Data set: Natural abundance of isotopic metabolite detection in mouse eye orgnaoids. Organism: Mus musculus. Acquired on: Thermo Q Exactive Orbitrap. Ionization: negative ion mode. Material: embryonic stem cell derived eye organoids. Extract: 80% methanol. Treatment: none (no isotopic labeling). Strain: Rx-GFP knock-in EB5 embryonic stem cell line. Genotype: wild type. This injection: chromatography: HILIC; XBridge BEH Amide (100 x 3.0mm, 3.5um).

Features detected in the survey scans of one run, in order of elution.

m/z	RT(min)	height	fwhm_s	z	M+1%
145.0521	17.63	1.4e5	25	-	-
116.0457	17.63	4.8e4	7	-	-
343.1002	17.63	3.6e4	80	-	-
89.0017	17.66	4.8e5	7	-	-
130.0821	17.66	1.5e5	16	-	-
87.0206	17.66	3.8e4	33	-	-
369.1134	17.68	3.8e4	57	-	-
116.0639	17.74	1.3e5	11	-	-
89.0358	17.74	9.5e4	8	-	-
114.0518	17.74	4.7e4	11	-	-
132.0761	17.74	4.5e4	26	-	-
89.0152	17.77	1.9e5	7	-	-
130.0821	17.77	1.7e5	23	-	-
361.1108	17.77	1.0e5	51	-	-
117.0686	17.77	6.1e4	72	-	-
87.0278	17.77	3.8e4	52	-	-
121.0327	17.77	3.5e4	21	-	-
87.0204	17.77	3.5e4	34	-	-
74.0248	17.79	7.3e5	8	-	-
88.9359	17.79	2.2e5	10	-	-
89.0037	17.79	1.0e5	10	-	-
129.9310	17.79	4.0e4	20	-	-
89.0025	17.82	4.7e5	25	-	-
89.1132	17.82	3.3e5	13	-	-
403.1575	17.82	3.5e4	41	-	-
88.9373	17.85	1.8e5	8	-	-
89.0700	17.85	4.6e4	11	-	-
90.0255	17.85	3.8e4	13	-	-
89.0153	17.87	1.6e5	29	-	-
115.0036	17.87	3.4e4	13	-	-
146.0458	17.90	1.7e5	7	-	-
88.0045	17.90	5.1e4	13	-	-
88.0435	17.93	6.6e4	15	-	-
145.1464	17.93	3.8e4	18	-	-
114.0601	17.96	5.4e4	41	-	-
256.2363	17.96	4.1e4	44	-	-
116.0454	17.96	4.0e4	15	-	-
88.9796	17.96	3.8e4	113	-	-
145.0797	17.98	7.7e4	31	-	-
124.0515	17.98	4.7e4	8	-	-
170.1120	17.98	4.3e4	75	-	-
128.0542	17.98	3.6e4	54	-	-
74.0248	18.01	7.1e5	34	-	-
89.0480	18.04	4.8e5	8	1	5
130.0822	18.04	1.9e5	25	-	-
92.0262	18.04	7.8e4	8	-	-
97.0416	18.04	7.4e4	28	-	-
130.1282	18.04	7.2e4	23	-	-
116.1061	18.04	4.8e4	18	-	-
89.0341	18.07	2.3e5	20	-	-
116.0673	18.07	1.2e5	46	-	-
116.0380	18.07	6.0e4	20	-	-
114.0518	18.07	4.9e4	31	-	-
121.0327	18.07	4.8e4	13	-	-
89.1133	18.09	3.9e5	10	-	-
130.0826	18.09	1.8e5	34	-	-
116.0628	18.09	1.6e5	33	-	-
132.9463	18.09	9.8e4	20	-	-
130.1033	18.09	4.1e4	29	-	-
87.0455	18.09	4.0e4	15	-	-
130.0510	18.12	1.9e5	59	-	-
89.0045	18.12	8.5e4	13	-	-
88.9804	18.12	4.1e4	10	-	-
221.0306	18.15	2.0e5	159	-	-
89.0135	18.15	7.2e4	8	-	-
85.0299	18.15	5.4e4	48	-	-
116.0456	18.15	5.0e4	31	-	-
168.0863	18.15	4.3e4	141	-	-
180.1142	18.15	4.1e4	38	-	-
89.0024	18.18	6.5e5	26	-	-
89.0435	18.18	3.0e5	8	-	-
92.0115	18.18	8.4e4	47	-	-
88.0185	18.18	4.5e4	66	-	-
105.0092	18.18	3.7e4	31	-	-
116.0787	18.18	3.4e4	26	-	-
82.0413	18.20	4.1e4	43	-	-
136.0516	18.23	1.4e5	198	-	-
105.0417	18.23	6.0e4	33	-	-
104.0440	18.23	3.6e4	116	-	-
93.0396	18.23	3.4e4	20	-	-
90.0476	18.26	2.1e5	207	-	-
89.2015	18.26	4.0e4	11	-	-
89.1133	18.28	6.0e5	13	-	-
88.0391	18.28	1.6e5	15	-	-
89.0473	18.31	6.5e5	20	-	-
153.0667	18.31	3.4e4	25	-	-
89.0151	18.34	2.5e5	8	-	-
127.0400	18.34	3.5e4	62	-	-
76.0397	18.37	7.2e5	299	-	-
130.0827	18.37	1.6e5	26	-	-
130.1265	18.37	9.2e4	23	-	-
130.2435	18.37	7.4e4	33	-	-
116.1047	18.37	7.0e4	23	-	-
146.9830	18.37	7.0e4	13	-	-
116.2032	18.37	5.5e4	33	-	-
109.0294	18.37	4.0e4	179	-	-
115.9394	18.37	3.7e4	75	-	-
89.0442	18.39	3.2e5	7	-	-
116.0628	18.39	1.6e5	23	-	-
92.0260	18.39	5.1e4	25	-	-
